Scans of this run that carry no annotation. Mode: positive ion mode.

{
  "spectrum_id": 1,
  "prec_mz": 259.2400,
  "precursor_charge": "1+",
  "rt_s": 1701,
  "masses": [133.0045,147.0449,149.0595,161.0491,163.0815,175.0790,177.1262,189.2250,203.1400,217.1361],
  "heights": [45,75,27,36,27,39,22,40,100,17]
}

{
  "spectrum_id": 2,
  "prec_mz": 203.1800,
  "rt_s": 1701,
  "masses": [105.0961,107.0475,121.1180,123.0562,133.0447,135.1168,143.0844,147.0621,161.0770,175.1689],
  "heights": [3,46,59,4,33,6,68,100,22,31]
}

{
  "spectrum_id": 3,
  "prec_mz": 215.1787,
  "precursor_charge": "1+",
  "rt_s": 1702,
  "masses": [119.0952,120.9953,131.0498,133.0534,135.1251,145.0989,147.0978,159.1699,173.1266,187.1117],
  "heights": [70,26,11,64,23,55,25,97,60,100]
}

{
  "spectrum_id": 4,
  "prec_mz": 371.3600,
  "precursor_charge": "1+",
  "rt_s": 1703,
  "masses": [204.1155,216.1451,230.1496,234.1984,243.1693,244.1837,258.2068,260.2191,274.2269,288.2759],
  "heights": [40,49,41,40,47,100,66,62,43,59]
}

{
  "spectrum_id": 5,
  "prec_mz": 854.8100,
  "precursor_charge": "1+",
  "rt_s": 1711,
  "masses": [551.6063,552.6064,553.5873,579.6422,580.6472,581.6221,608.7119,609.6388],
  "heights": [17,53,55,24,86,100,1,2]
}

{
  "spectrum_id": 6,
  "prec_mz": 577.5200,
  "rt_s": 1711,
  "masses": [135.0218,137.0345,149.0534,151.0690,239.1832,247.2365,265.2368,313.2691,321.2952,503.5289],
  "heights": [10,6,8,7,45,24,100,23,15,10]
}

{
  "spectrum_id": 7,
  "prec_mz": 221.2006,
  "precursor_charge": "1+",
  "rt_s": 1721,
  "masses": [136.0583,137.0968,150.1495,151.1947,161.0834,165.1445,175.2144,193.1465,203.1768,204.0255],
  "heights": [15,17,19,25,13,16,17,23,100,17]
}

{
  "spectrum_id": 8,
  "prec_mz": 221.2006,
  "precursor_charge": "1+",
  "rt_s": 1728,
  "masses": [150.0947,151.0580,161.2010,162.9953,164.1531,165.1269,175.0240,179.1213,203.1741,204.1119],
  "heights": [28,21,17,35,29,23,58,33,100,39]
}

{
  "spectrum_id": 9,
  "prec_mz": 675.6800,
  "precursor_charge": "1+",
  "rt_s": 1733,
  "masses": [305.2596,306.2488,307.2564,370.4285,371.3434,657.6970,658.6563],
  "heights": [87,100,34,5,3,2,1]
}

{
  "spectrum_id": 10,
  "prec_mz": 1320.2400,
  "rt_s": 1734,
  "masses": [737.5316,1166.0035,1233.2520,1262.6313,1285.7064,1294.9764,1302.2516,1303.0428,1304.8164,1310.4463],
  "heights": [59,82,35,46,37,86,88,54,40,100]
}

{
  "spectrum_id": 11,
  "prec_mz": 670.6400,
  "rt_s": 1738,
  "masses": [283.2858,303.1840,369.3918,370.3294,371.2614,555.3785,611.5434,652.8849,653.6033,662.4846],
  "heights": [15,100,24,73,49,18,9,53,33,12]
}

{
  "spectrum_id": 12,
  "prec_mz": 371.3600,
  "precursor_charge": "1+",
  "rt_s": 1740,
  "masses": [204.1854,216.1845,234.2137,243.2224,244.2244,258.2532,259.2669,260.2872,274.2920,288.2945],
  "heights": [40,47,42,51,100,66,41,70,54,56]
}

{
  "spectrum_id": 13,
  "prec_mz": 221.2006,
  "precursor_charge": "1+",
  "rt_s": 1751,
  "masses": [109.1270,147.1264,160.9798,163.1286,165.0930,175.0774,178.1778,179.1205,189.1117,203.1812],
  "heights": [17,14,15,13,10,22,19,19,10,100]
}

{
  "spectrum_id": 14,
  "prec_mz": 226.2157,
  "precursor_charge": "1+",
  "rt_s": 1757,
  "masses": [100.0700,123.0675,141.0136,150.1192,166.0505,167.1095,168.1038,184.1437,208.1537,209.0966],
  "heights": [40,9,31,17,91,100,7,7,23,7]
}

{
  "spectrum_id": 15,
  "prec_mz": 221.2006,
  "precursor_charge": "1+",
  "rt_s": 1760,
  "masses": [133.1181,136.1712,152.0998,160.8947,162.1226,163.1097,175.0692,180.0528,203.1478,204.2264],
  "heights": [22,19,18,21,34,44,33,30,100,21]
}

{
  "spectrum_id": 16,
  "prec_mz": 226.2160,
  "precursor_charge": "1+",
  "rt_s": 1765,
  "masses": [86.0942,100.1078,141.1004,150.1180,166.0774,167.1239,168.1781,184.0143,208.1712,209.1751],
  "heights": [41,34,25,21,100,76,9,7,15,11]
}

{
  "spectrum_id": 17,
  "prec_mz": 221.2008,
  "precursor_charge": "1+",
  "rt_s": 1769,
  "masses": [109.1355,133.0941,135.1779,151.1263,161.1448,163.0690,165.1436,167.1729,203.1007,204.2450],
  "heights": [13,12,14,10,39,11,20,11,100,15]
}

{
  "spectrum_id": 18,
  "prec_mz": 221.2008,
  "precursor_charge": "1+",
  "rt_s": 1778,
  "masses": [136.0804,161.1093,163.0301,164.0994,175.0636,177.1194,179.0790,193.1331,203.0889,204.1231],
  "heights": [40,67,58,68,65,41,35,59,100,57]
}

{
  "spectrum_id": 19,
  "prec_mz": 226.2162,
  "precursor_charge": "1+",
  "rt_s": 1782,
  "masses": [86.0686,100.0592,123.0541,141.1707,150.1289,166.0573,167.1255,184.0780,208.1569,209.2347],
  "heights": [52,40,10,28,19,98,100,9,19,10]
}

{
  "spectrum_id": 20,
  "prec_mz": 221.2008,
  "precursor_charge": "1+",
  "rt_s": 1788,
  "masses": [109.0796,136.1663,160.9740,162.0289,164.1302,165.0253,174.9513,179.1516,203.1445,204.2095],
  "heights": [14,10,40,7,26,13,22,19,100,22]
}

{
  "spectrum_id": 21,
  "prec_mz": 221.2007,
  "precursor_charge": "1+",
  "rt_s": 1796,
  "masses": [136.1021,161.0655,161.9210,162.9140,164.1038,174.9929,177.1562,179.1826,193.1693,203.0767],
  "heights": [49,27,19,16,28,43,22,23,39,100]
}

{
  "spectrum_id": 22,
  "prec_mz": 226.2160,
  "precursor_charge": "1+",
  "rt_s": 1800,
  "masses": [86.0773,100.0562,123.0477,141.1233,150.0333,166.0544,167.0980,184.1520,208.2164,209.2275],
  "heights": [36,41,6,20,21,100,71,6,17,11]
}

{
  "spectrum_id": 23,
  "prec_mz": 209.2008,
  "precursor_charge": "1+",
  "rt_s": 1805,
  "masses": [124.0323,139.0716,148.9627,152.1283,153.0989,166.9385,181.1461,182.1793,191.0963,192.1665],
  "heights": [27,34,83,39,16,57,17,92,100,25]
}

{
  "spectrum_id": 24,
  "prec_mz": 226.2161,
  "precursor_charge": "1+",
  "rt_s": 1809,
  "masses": [86.1050,123.0321,141.1200,150.1213,155.1561,166.0595,167.1474,168.1520,208.1170,209.2239],
  "heights": [32,5,24,8,3,100,69,9,19,8]
}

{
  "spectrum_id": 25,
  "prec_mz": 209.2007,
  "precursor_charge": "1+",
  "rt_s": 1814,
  "masses": [124.1154,139.0510,149.0021,151.1599,152.1846,153.1508,167.0128,182.1822,191.0599,192.1348],
  "heights": [14,25,87,11,37,15,41,75,100,26]
}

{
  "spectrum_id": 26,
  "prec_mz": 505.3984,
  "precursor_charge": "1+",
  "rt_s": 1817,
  "masses": [389.2305,391.2620,419.8951,445.2308,447.2147,486.8283,487.5060,488.4405,497.1302,505.4052],
  "heights": [8,9,8,14,27,7,64,17,100,39]
}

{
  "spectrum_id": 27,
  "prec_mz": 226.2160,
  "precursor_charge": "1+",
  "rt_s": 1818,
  "masses": [100.0495,123.0669,140.1461,141.0352,150.0657,166.0253,167.1138,184.1359,208.1613,209.0993],
  "heights": [43,5,4,17,17,100,74,8,20,11]
}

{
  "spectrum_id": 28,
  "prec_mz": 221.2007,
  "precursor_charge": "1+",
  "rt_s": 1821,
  "masses": [136.1743,161.1262,162.0403,163.0861,165.1252,175.1352,178.9801,193.1240,203.1619,204.1787],
  "heights": [23,35,20,28,24,42,45,20,100,59]
}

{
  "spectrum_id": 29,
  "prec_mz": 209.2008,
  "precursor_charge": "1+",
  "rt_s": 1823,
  "masses": [124.0943,139.0035,148.9357,152.1088,153.1224,166.1060,167.0342,182.1490,190.9872,192.1166],
  "heights": [22,23,84,49,15,7,48,68,100,26]
}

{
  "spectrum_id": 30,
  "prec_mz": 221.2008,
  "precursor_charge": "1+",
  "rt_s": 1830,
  "masses": [95.1201,136.0181,161.1091,162.0529,165.1950,175.2158,179.1313,193.2022,203.0238,204.1767],
  "heights": [14,28,29,31,20,62,36,27,100,19]
}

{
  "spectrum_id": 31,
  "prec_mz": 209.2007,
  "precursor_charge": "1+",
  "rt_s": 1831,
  "masses": [124.0742,139.0691,149.0291,152.1393,153.0815,167.1817,181.0953,182.2133,191.0643,192.1348],
  "heights": [17,19,75,30,16,47,15,62,100,17]
}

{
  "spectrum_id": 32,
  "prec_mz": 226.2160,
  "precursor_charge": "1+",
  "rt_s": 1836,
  "masses": [86.0542,100.0628,141.0389,150.0376,166.0214,167.0644,167.9958,184.0617,208.1971,209.0957],
  "heights": [29,32,19,11,100,63,5,6,16,11]
}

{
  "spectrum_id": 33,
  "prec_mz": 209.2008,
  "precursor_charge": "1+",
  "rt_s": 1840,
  "masses": [124.1181,139.0640,148.9779,152.0924,163.0715,167.0513,181.1945,182.1216,191.0612,192.1535],
  "heights": [13,22,84,26,9,34,15,55,100,13]
}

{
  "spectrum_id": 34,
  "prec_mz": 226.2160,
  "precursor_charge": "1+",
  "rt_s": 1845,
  "masses": [86.0675,100.1176,123.0501,141.0505,150.0762,166.1042,167.1342,168.1691,208.1709,209.2536],
  "heights": [33,36,7,17,16,100,59,6,23,9]
}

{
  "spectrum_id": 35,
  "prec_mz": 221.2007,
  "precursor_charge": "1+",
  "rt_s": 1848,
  "masses": [136.0725,150.1726,160.9770,162.0003,163.0232,164.1745,175.1259,179.1248,193.1530,203.1178],
  "heights": [11,16,15,25,20,11,37,18,28,100]
}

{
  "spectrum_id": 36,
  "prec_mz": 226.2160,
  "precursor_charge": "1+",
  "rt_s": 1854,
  "masses": [86.0758,123.0966,141.1048,150.1800,165.2013,166.0808,167.1355,168.1861,208.1425,209.1240],
  "heights": [35,6,26,15,6,100,76,6,20,9]
}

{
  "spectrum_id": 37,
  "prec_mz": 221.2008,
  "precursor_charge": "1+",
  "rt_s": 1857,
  "masses": [136.1250,147.1201,159.0379,161.0467,163.1109,175.0912,180.0626,196.0953,203.1696,204.2484],
  "heights": [14,14,15,26,20,27,15,15,100,26]
}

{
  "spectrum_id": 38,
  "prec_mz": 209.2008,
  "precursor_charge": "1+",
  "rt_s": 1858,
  "masses": [100.1275,124.0904,139.1380,148.9381,152.0978,153.1302,167.1476,182.1498,191.0331,192.0959],
  "heights": [18,10,23,78,29,10,29,76,100,18]
}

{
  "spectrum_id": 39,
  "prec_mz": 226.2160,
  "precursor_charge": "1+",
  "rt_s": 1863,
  "masses": [100.0685,123.0855,141.1787,150.0750,165.0995,166.0801,167.1326,168.1442,208.1998,209.2332],
  "heights": [32,6,12,11,6,100,66,6,15,7]
}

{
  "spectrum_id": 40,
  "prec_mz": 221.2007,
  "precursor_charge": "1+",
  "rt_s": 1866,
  "masses": [113.0692,150.0082,158.0785,161.0949,162.0928,165.1156,180.0065,193.2049,203.1661,204.1532],
  "heights": [12,14,11,21,34,9,15,36,100,11]
}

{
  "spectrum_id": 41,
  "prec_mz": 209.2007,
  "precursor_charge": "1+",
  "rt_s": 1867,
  "masses": [124.1165,139.0912,148.9659,151.1335,152.1575,153.0540,166.9102,182.1953,191.0549,192.0982],
  "heights": [12,20,55,8,35,9,35,50,100,14]
}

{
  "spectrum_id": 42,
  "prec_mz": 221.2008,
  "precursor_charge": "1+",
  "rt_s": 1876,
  "masses": [136.1418,150.1149,160.9965,163.1115,165.1185,179.1329,180.1650,193.1599,203.0958,204.1359],
  "heights": [22,30,63,23,36,49,32,25,100,21]
}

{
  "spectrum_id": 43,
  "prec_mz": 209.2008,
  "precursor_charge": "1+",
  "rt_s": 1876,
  "masses": [124.1159,139.0340,148.9123,152.0637,153.0451,163.1617,166.9888,182.1567,191.0339,192.0913],
  "heights": [17,32,83,35,23,9,46,64,100,33]
}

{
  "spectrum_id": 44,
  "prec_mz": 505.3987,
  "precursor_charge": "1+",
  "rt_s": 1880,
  "masses": [431.3556,445.3608,446.4080,447.3884,448.3877,469.4798,487.3430,488.3683,496.8385,497.5153],
  "heights": [16,37,26,20,18,14,97,27,100,22]
}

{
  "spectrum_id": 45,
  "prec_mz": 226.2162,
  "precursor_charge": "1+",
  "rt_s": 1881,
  "masses": [86.1088,100.0821,123.0795,141.0081,150.1272,166.0266,167.0878,169.0709,208.0952,209.0891],
  "heights": [34,32,6,16,15,100,64,5,14,11]
}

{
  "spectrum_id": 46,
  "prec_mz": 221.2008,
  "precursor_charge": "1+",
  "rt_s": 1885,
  "masses": [136.1599,149.1182,161.0223,162.0599,163.0205,165.1017,175.0855,179.1761,180.1272,203.1454],
  "heights": [16,12,16,19,25,27,25,26,12,100]
}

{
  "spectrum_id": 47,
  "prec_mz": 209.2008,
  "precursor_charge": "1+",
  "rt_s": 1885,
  "masses": [124.1405,139.0551,148.9898,152.1331,153.1003,163.0455,167.1187,182.2103,191.0283,192.1913],
  "heights": [9,29,78,46,15,10,38,93,100,22]
}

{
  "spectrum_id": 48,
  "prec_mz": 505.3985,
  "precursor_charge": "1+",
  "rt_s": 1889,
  "masses": [329.2953,417.2154,445.2653,446.5121,447.2511,469.0538,487.3185,488.4498,496.8705,497.4851],
  "heights": [19,13,25,11,15,12,50,26,100,25]
}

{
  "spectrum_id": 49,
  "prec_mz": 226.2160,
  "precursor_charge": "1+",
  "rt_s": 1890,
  "masses": [86.1027,100.1045,123.0718,141.1534,150.0798,166.0529,167.1343,169.1421,184.1566,208.1771],
  "heights": [33,37,9,16,18,100,68,5,8,21]
}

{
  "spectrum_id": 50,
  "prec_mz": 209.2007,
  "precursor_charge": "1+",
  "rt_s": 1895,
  "masses": [100.1332,124.0800,139.0142,148.9648,151.1096,152.1089,153.0512,166.1459,167.0828,191.0523],
  "heights": [7,16,13,67,11,27,12,10,43,100]
}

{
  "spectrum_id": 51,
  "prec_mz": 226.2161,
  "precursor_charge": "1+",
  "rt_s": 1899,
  "masses": [100.0531,123.1204,141.1111,150.1032,166.1023,167.1078,168.1424,184.1681,208.1620,209.2050],
  "heights": [36,10,23,10,100,71,8,10,18,10]
}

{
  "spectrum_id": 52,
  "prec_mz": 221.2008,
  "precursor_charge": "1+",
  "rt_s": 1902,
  "masses": [151.1375,160.9968,161.9687,162.9077,164.1356,165.0300,175.0649,177.0473,179.1027,202.9963],
  "heights": [13,17,12,15,17,12,15,14,14,100]
}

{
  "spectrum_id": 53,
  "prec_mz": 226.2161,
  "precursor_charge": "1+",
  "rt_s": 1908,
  "masses": [86.0670,100.0457,123.1332,141.0192,150.0269,166.0533,167.1206,184.1172,208.1096,209.1588],
  "heights": [34,32,7,16,18,100,64,8,16,12]
}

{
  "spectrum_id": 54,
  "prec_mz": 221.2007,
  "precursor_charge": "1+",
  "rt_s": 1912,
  "masses": [136.0029,161.0658,161.9698,163.1028,165.0784,175.1410,177.9420,179.0599,203.1825,204.1279],
  "heights": [43,19,24,60,32,75,18,45,100,72]
}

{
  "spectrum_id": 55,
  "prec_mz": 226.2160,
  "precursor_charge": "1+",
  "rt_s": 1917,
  "masses": [86.0758,100.0513,123.0468,141.0761,150.0983,165.1469,166.0971,167.1064,208.1237,209.2071],
  "heights": [37,31,8,25,15,5,100,65,16,7]
}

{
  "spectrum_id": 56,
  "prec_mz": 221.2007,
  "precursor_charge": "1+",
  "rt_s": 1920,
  "masses": [133.0235,136.0412,161.0843,162.1363,163.0220,164.1485,165.1349,175.2164,177.1976,203.1414],
  "heights": [9,15,13,22,13,17,13,14,10,100]
}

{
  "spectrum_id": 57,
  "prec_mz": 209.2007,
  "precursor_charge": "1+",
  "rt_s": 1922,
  "masses": [123.9595,138.9777,149.0006,152.0330,152.9974,167.0625,181.1470,182.1397,191.0033,192.0725],
  "heights": [15,14,67,20,13,24,12,67,100,21]
}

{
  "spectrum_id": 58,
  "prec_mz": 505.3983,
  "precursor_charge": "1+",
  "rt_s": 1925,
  "masses": [362.1703,420.2357,445.2137,446.1504,447.2957,469.4560,470.3998,487.5907,488.4631,497.0291],
  "heights": [11,13,40,9,19,19,9,44,16,100]
}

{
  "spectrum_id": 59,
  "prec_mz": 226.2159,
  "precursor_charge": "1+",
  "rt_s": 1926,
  "masses": [86.1165,100.0600,123.1046,141.0376,150.1274,166.1010,167.1319,168.1990,208.0983,209.1667],
  "heights": [29,28,6,12,9,100,62,6,16,7]
}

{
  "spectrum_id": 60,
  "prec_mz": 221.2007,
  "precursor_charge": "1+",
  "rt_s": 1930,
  "masses": [136.1036,151.0879,161.0497,161.9758,164.0667,175.1441,179.0532,188.8514,193.1599,203.1360],
  "heights": [10,8,28,12,23,20,12,9,17,100]
}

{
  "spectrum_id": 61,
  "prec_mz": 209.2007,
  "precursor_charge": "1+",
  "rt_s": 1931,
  "masses": [100.1176,124.0061,139.1129,148.9958,152.1325,153.1118,163.2045,167.1359,182.2325,191.0736],
  "heights": [15,13,14,60,45,19,11,39,57,100]
}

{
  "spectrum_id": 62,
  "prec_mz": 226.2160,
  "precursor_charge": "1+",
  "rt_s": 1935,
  "masses": [86.0956,100.0701,122.0518,123.0745,141.0389,150.1109,166.0332,167.0824,208.1146,209.1167],
  "heights": [29,30,6,6,17,10,100,54,12,11]
}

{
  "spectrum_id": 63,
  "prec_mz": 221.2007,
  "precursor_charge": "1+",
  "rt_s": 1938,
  "masses": [150.0272,161.0023,162.1816,162.9256,164.1530,175.1824,179.2235,193.1610,203.1131,204.1564],
  "heights": [14,32,12,16,15,30,25,12,100,16]
}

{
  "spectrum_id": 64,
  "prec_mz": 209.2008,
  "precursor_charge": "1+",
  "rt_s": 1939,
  "masses": [124.0835,139.0539,149.0163,151.1643,152.1773,153.1229,166.9620,190.1886,191.1959,192.2194],
  "heights": [14,21,75,7,33,16,60,7,100,23]
}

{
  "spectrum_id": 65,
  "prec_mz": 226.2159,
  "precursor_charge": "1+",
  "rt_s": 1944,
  "masses": [100.0848,123.1384,141.0841,150.1487,166.1088,167.1675,168.0968,184.0548,208.2025,209.2598],
  "heights": [34,6,18,15,100,67,5,5,17,11]
}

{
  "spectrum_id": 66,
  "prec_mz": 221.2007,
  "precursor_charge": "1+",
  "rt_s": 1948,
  "masses": [136.0292,161.0096,162.0295,163.0677,165.0706,175.1043,177.1016,179.0139,203.1322,204.1621],
  "heights": [18,66,20,33,15,24,24,28,100,24]
}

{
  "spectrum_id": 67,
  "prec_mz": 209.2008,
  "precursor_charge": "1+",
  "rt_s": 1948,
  "masses": [100.1331,124.1636,139.1271,149.0147,152.1628,153.1282,167.0603,182.2248,191.0888,192.1832],
  "heights": [28,13,20,64,31,14,42,60,100,26]
}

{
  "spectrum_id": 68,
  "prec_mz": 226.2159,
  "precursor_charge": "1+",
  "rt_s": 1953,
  "masses": [86.0594,100.0357,122.0064,141.0354,150.0142,165.0735,166.0503,167.0683,208.0945,209.1541],
  "heights": [27,27,4,15,11,4,100,52,12,6]
}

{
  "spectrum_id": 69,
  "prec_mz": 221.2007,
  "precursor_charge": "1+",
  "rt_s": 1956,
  "masses": [136.1187,150.0421,161.0405,162.0633,163.0526,165.1901,175.0982,180.0063,193.1859,203.1547],
  "heights": [32,15,45,18,21,17,33,13,21,100]
}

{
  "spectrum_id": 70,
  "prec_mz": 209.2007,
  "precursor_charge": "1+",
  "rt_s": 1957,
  "masses": [123.8855,138.9833,149.0019,151.0380,152.0869,152.9801,167.1036,182.1654,191.1107,192.1769],
  "heights": [15,28,100,9,47,18,46,96,100,22]
}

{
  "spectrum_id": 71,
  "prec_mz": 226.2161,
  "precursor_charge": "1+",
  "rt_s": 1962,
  "masses": [86.0520,100.0817,123.0982,141.0512,150.1202,166.0324,167.0696,184.0848,208.1419,209.1915],
  "heights": [27,33,5,15,13,100,74,7,16,10]
}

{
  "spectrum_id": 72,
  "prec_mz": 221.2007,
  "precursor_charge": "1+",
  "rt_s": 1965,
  "masses": [133.1765,136.0439,161.1676,162.0794,165.0788,175.1221,178.9697,193.1658,203.0829,204.1544],
  "heights": [14,37,29,15,12,41,28,17,100,20]
}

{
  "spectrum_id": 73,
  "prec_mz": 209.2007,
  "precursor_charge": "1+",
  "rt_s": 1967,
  "masses": [124.0923,139.1389,148.9814,152.0905,153.1164,163.1144,167.0664,182.1502,191.0570,192.2442],
  "heights": [9,22,77,30,10,7,37,80,100,19]
}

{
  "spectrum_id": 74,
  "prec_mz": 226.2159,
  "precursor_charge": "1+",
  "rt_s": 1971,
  "masses": [100.0546,123.0516,140.9510,150.1352,166.0533,167.1468,168.1172,184.2065,208.1892,209.2267],
  "heights": [29,5,18,13,100,49,5,7,15,7]
}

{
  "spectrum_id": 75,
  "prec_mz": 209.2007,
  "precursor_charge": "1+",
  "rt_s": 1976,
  "masses": [100.1131,139.1490,148.9451,152.1825,153.1754,163.2037,167.1265,182.2143,191.0612,192.1686],
  "heights": [13,15,60,25,13,11,47,52,100,12]
}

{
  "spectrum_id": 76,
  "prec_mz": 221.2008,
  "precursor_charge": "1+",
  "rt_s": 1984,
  "masses": [150.1435,151.1083,160.9474,163.0077,165.1902,175.0632,191.0481,193.1984,203.0622,204.1796],
  "heights": [12,10,21,17,9,17,10,20,100,22]
}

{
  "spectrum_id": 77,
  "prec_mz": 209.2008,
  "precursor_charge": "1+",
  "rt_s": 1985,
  "masses": [100.0749,139.1072,148.9769,152.0831,153.0308,166.1547,166.9796,182.1713,191.0207,192.1771],
  "heights": [15,20,71,41,14,15,39,50,100,30]
}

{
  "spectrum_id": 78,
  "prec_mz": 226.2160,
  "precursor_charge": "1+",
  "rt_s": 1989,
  "masses": [100.0850,123.0549,141.0794,150.0986,166.0330,167.1118,169.0948,184.1618,208.1966,209.2174],
  "heights": [29,6,15,13,100,73,4,5,15,8]
}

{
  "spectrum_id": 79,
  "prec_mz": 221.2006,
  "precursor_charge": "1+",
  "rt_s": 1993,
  "masses": [133.1212,161.0906,162.0735,163.1739,164.1877,179.1203,180.0999,193.2066,203.1519,204.2400],
  "heights": [19,36,34,20,22,41,39,24,100,26]
}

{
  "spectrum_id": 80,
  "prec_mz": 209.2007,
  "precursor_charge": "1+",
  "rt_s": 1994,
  "masses": [124.0788,139.0148,148.9327,152.1407,153.1168,166.9762,181.1780,182.1933,191.0140,192.1066],
  "heights": [20,32,74,39,16,64,8,62,100,11]
}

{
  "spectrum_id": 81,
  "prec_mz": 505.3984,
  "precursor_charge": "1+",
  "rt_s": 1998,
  "masses": [329.2214,355.0759,417.1961,419.6920,423.0803,445.3141,447.0745,487.3960,496.7852,497.3880],
  "heights": [20,15,24,24,15,32,37,62,100,57]
}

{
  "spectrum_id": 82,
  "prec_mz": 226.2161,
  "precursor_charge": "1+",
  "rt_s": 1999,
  "masses": [86.0796,100.0721,123.0443,141.1571,150.0754,166.0598,167.0882,168.1024,208.1618,209.1193],
  "heights": [30,30,7,15,13,100,60,6,14,7]
}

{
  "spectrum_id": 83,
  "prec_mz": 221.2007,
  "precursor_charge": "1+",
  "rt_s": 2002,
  "masses": [109.1045,161.0609,161.9906,163.0421,164.1618,175.2105,179.0143,193.1554,203.1833,204.1383],
  "heights": [7,17,12,11,13,26,15,16,100,15]
}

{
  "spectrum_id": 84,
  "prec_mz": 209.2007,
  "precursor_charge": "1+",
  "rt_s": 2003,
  "masses": [124.1676,139.1425,148.9825,150.0797,152.1551,153.1434,163.1700,167.0740,190.2399,191.1095],
  "heights": [17,25,83,7,45,24,12,31,8,100]
}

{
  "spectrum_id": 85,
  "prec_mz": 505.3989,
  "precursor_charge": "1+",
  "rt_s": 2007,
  "masses": [329.3050,387.1886,423.1647,445.2638,447.1939,470.2868,487.3902,488.3020,496.7930,497.4495],
  "heights": [16,10,12,30,27,11,69,26,100,56]
}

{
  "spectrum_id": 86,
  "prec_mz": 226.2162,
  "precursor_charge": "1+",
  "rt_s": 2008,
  "masses": [86.1162,100.1370,141.1451,150.0555,165.0733,166.0459,167.1172,168.1953,208.2130,209.1643],
  "heights": [26,24,14,11,4,100,55,4,14,9]
}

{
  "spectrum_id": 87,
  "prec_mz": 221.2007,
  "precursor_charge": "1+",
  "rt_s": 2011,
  "masses": [136.1556,149.1340,150.1726,161.0858,162.0595,163.0902,175.0384,193.1676,203.0982,204.0928],
  "heights": [30,18,16,49,27,25,56,29,100,25]
}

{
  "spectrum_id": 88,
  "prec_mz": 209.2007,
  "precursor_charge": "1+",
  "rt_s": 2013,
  "masses": [124.0804,139.0069,148.9749,151.0530,152.0673,153.0221,167.0013,182.1184,191.0351,192.1722],
  "heights": [14,18,71,8,20,12,40,60,100,16]
}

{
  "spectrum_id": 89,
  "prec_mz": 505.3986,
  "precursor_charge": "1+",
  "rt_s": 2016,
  "masses": [227.1169,420.4720,445.2105,447.1848,463.4701,469.2447,487.3777,488.5105,496.8647,497.4810],
  "heights": [7,8,23,18,9,14,58,15,100,41]
}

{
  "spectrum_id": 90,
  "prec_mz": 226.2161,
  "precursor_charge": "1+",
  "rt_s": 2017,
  "masses": [86.0926,100.1045,122.0579,123.1671,141.0651,150.0693,166.0434,167.1301,168.0902,184.2093],
  "heights": [32,28,5,7,17,13,100,59,8,5]
}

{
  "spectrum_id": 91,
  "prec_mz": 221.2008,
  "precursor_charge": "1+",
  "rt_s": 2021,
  "masses": [121.1012,145.1183,147.0505,150.1623,161.0156,162.0144,163.0994,175.0113,203.1725,204.1287],
  "heights": [7,11,7,9,35,15,20,9,100,10]
}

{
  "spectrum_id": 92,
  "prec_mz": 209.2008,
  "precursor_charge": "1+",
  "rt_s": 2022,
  "masses": [100.1129,139.0363,148.9417,152.1611,153.1008,167.0836,181.0587,182.1555,191.0522,192.2144],
  "heights": [13,22,56,30,17,38,8,62,100,21]
}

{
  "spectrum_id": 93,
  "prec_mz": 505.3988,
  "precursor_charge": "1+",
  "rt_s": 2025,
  "masses": [329.2150,417.2421,445.2616,446.4368,447.2857,469.5147,487.3314,488.3730,496.7620,497.4021],
  "heights": [16,18,32,14,24,12,50,30,100,32]
}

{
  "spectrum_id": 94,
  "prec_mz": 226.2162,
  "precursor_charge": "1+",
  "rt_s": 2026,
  "masses": [86.0548,100.0745,123.1102,141.1013,150.0452,166.0528,167.1298,168.0730,208.1181,209.2308],
  "heights": [31,25,8,23,17,100,63,8,15,13]
}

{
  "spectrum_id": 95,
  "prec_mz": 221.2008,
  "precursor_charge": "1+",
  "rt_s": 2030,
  "masses": [109.0712,149.1653,150.0644,162.0172,163.0609,164.1955,175.0859,193.1898,203.0821,204.2404],
  "heights": [7,11,10,22,7,15,23,17,100,21]
}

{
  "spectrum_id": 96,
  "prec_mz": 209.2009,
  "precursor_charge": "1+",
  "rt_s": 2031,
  "masses": [100.0395,124.1457,139.0235,148.9803,152.1227,163.1913,167.0397,177.0902,182.1462,191.0891],
  "heights": [10,16,20,84,40,7,46,8,65,100]
}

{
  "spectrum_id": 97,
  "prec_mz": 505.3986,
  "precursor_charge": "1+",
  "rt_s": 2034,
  "masses": [277.2923,417.3472,420.1956,431.2871,445.1409,447.1737,459.4632,487.3307,488.3255,496.8284],
  "heights": [10,19,9,10,26,23,10,78,21,100]
}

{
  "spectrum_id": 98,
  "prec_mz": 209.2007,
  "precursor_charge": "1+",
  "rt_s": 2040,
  "masses": [100.0802,139.0560,149.0553,152.1078,153.0698,166.1329,166.9923,182.1880,191.1332,192.2204],
  "heights": [16,21,62,30,26,15,61,79,100,40]
}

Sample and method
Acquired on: LTQ Velos ETD
This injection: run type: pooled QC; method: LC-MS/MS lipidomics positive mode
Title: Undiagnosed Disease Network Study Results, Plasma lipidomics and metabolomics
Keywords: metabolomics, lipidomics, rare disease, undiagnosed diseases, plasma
